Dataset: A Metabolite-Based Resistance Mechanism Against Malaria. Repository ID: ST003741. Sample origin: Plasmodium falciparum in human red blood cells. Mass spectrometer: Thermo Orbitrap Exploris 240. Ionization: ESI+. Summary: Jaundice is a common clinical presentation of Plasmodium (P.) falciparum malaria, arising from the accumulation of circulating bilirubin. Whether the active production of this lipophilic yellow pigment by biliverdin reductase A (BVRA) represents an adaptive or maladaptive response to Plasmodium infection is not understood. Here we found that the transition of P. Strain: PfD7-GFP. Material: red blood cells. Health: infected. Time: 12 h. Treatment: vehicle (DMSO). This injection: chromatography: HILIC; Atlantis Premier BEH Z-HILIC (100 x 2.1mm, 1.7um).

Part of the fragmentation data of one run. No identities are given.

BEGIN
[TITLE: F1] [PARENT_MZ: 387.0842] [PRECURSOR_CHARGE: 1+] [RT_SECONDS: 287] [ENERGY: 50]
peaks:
(58.417) 685
(60.871) 612
(76.371) 521
(143.512) 652
(165.747) 679
(177.009) 728
(190.585) 552
(223.014) 999
END

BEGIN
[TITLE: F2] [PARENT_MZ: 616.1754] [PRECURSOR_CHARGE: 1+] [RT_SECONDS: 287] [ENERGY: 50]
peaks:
(468.102) 60
(482.118) 78
(483.126) 141
(496.134) 41
(497.142) 482
(498.150) 794
(557.163) 805
(616.175) 999
END

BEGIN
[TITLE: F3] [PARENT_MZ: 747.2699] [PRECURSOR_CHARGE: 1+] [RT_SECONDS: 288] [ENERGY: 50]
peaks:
(483.127) 137
(497.142) 328
(498.149) 558
(557.163) 805
(616.177) 999
END

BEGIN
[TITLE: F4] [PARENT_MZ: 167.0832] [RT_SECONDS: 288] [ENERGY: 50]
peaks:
(104.057) 100
(120.081) 142
(121.084) 999
END

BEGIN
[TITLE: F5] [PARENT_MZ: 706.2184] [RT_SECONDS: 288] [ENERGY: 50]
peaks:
(214.183) 367
(531.491) 375
(557.156) 665
(576.900) 424
(616.177) 999
END

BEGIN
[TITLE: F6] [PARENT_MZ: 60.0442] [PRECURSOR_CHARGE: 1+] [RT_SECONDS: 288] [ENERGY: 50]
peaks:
(43.018) 364
(60.044) 999
END

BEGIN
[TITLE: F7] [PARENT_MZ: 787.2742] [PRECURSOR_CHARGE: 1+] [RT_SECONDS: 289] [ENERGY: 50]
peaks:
(132.878) 63
(423.211) 59
(483.128) 144
(497.146) 325
(498.151) 587
(557.162) 863
(616.175) 999
END

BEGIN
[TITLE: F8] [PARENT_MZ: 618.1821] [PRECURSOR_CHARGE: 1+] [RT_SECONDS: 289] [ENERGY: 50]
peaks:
(486.123) 133
(499.151) 323
(500.152) 529
(501.143) 999
(560.166) 785
END

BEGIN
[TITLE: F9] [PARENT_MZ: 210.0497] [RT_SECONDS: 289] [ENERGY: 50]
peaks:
(58.856) 894
(97.044) 932
(105.462) 905
(112.375) 923
(183.738) 999
END

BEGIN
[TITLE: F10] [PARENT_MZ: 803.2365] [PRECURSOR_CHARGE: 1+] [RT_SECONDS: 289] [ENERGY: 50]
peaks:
(328.676) 234
(447.228) 257
(481.477) 252
(498.154) 332
(521.139) 999
(594.167) 715
(638.162) 272
(656.174) 500
END

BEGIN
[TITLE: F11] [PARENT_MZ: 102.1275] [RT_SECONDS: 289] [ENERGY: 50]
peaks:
(63.239) 127
(102.128) 999
END

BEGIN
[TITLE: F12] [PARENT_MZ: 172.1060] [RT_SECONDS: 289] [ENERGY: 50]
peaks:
(109.074) 100
(126.101) 999
END

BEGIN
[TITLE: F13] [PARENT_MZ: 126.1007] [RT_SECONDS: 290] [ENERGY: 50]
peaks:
(97.074) 23
(99.090) 65
(109.074) 345
(126.101) 999
END

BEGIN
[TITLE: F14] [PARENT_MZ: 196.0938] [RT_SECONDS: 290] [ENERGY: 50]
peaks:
(45.244) 744
(69.626) 736
(84.476) 657
(94.473) 746
(106.726) 679
(112.028) 890
(152.057) 999
END

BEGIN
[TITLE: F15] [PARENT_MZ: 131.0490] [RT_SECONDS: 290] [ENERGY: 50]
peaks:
(44.050) 83
(86.096) 659
(103.054) 999
END

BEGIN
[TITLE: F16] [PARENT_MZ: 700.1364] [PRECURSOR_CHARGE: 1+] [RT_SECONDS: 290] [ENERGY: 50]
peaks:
(76.313) 953
(76.703) 878
(106.593) 829
(112.975) 847
(121.502) 896
(138.582) 999
(622.902) 983
END

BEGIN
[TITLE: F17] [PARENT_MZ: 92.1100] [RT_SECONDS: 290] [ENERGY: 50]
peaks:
(46.064) 280
(47.053) 999
(80.897) 249
(87.939) 320
(92.110) 474
END

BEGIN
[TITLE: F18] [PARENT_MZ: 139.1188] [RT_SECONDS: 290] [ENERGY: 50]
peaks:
(46.064) 41
(47.053) 117
(92.110) 999
(139.122) 78
END

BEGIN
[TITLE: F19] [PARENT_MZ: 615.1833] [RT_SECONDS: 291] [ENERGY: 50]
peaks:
(482.130) 104
(495.143) 95
(496.148) 471
(497.157) 727
(498.152) 159
(551.486) 66
(555.173) 87
(556.169) 740
(557.165) 102
(615.183) 999
END

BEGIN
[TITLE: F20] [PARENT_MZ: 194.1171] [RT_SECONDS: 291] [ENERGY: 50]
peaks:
(81.935) 262
(82.994) 271
(103.966) 245
(135.044) 999
(173.084) 263
(194.118) 381
END

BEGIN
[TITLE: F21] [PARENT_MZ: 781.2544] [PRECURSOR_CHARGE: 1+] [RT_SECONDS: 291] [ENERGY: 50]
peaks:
(482.119) 55
(483.127) 117
(497.142) 416
(498.150) 540
(557.163) 735
(616.176) 999
END

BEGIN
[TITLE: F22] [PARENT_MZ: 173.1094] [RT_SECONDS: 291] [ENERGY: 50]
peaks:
(43.153) 112
(52.033) 122
(84.829) 119
(95.667) 109
(126.101) 620
(127.105) 999
END

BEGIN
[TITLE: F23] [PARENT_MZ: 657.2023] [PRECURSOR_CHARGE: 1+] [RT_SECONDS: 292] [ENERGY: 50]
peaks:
(193.942) 642
(238.902) 755
(244.101) 601
(441.123) 999
(641.839) 759
END

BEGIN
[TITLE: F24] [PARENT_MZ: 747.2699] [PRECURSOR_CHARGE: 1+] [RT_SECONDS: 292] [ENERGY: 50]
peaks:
(482.120) 53
(483.126) 141
(497.142) 304
(498.150) 607
(557.163) 849
(616.176) 999
END

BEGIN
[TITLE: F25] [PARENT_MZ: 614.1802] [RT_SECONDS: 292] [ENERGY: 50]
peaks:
(465.103) 34
(466.109) 35
(479.115) 39
(480.125) 73
(481.131) 165
(482.138) 39
(494.140) 34
(495.146) 432
(496.155) 751
(555.167) 733
(614.180) 999
END

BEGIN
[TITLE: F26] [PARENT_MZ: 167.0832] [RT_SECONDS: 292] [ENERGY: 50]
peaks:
(104.057) 113
(120.081) 145
(121.084) 999
END

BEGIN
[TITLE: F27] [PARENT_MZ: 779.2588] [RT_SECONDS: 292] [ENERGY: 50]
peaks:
(375.107) 121
(423.716) 124
(488.832) 136
(495.146) 439
(496.156) 532
(517.102) 124
(555.169) 664
(614.180) 999
(706.924) 129
(722.294) 133
(735.489) 132
END

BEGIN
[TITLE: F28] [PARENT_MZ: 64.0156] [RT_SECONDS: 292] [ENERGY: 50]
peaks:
(42.862) 744
(43.940) 760
(43.991) 855
(45.471) 785
(45.594) 999
(47.745) 780
(52.114) 875
(54.009) 776
(54.301) 806
(56.306) 779
(56.587) 865
(57.512) 813
(58.006) 907
(58.369) 766
(59.921) 759
(60.225) 827
(60.254) 782
(60.436) 819
(61.674) 840
(62.452) 774
END

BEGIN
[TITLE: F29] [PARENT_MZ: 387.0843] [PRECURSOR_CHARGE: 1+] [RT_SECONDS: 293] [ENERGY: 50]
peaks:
(60.937) 487
(167.001) 769
(176.001) 999
(177.009) 813
(223.014) 695
(331.124) 596
END

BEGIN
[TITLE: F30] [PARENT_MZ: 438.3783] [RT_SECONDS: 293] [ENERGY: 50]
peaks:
(89.060) 999
(114.102) 700
(350.742) 803
(353.117) 748
(360.364) 726
(368.272) 869
END

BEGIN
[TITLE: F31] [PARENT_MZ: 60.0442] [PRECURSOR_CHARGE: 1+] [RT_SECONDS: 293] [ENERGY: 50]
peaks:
(43.018) 361
(60.044) 999
END

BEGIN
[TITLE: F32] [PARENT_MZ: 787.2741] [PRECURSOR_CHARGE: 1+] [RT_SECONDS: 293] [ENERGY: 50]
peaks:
(119.965) 75
(184.854) 74
(483.126) 76
(497.142) 378
(498.149) 644
(557.161) 818
(557.866) 64
(616.175) 999
END

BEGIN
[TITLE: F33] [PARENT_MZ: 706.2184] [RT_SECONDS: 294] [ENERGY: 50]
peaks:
(104.830) 495
(105.883) 500
(267.688) 501
(557.167) 999
(616.175) 948
END

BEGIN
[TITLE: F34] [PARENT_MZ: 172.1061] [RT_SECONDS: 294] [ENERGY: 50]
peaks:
(109.074) 92
(126.101) 999
END

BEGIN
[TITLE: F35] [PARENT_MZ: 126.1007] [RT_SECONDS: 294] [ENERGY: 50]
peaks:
(97.074) 37
(99.090) 56
(109.074) 379
(126.101) 999
END

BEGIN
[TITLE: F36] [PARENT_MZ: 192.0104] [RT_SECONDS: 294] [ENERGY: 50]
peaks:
(45.033) 567
(46.996) 382
(47.910) 398
(55.075) 402
(60.081) 999
END

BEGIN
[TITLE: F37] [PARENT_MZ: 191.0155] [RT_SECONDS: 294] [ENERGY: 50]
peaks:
(48.251) 899
(66.181) 999
(68.557) 839
(127.273) 987
(148.475) 862
END

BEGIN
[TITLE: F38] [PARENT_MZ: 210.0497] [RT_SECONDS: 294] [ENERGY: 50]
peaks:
(49.665) 441
(51.348) 457
(52.392) 478
(53.731) 494
(107.482) 552
(118.865) 508
(147.050) 465
(210.051) 999
END

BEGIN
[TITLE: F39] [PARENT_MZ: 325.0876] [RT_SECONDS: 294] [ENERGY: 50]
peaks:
(52.346) 855
(70.062) 956
(85.877) 999
(106.674) 999
END

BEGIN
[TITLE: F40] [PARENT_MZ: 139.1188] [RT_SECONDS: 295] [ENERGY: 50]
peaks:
(46.064) 50
(47.053) 143
(92.110) 999
(139.121) 54
END
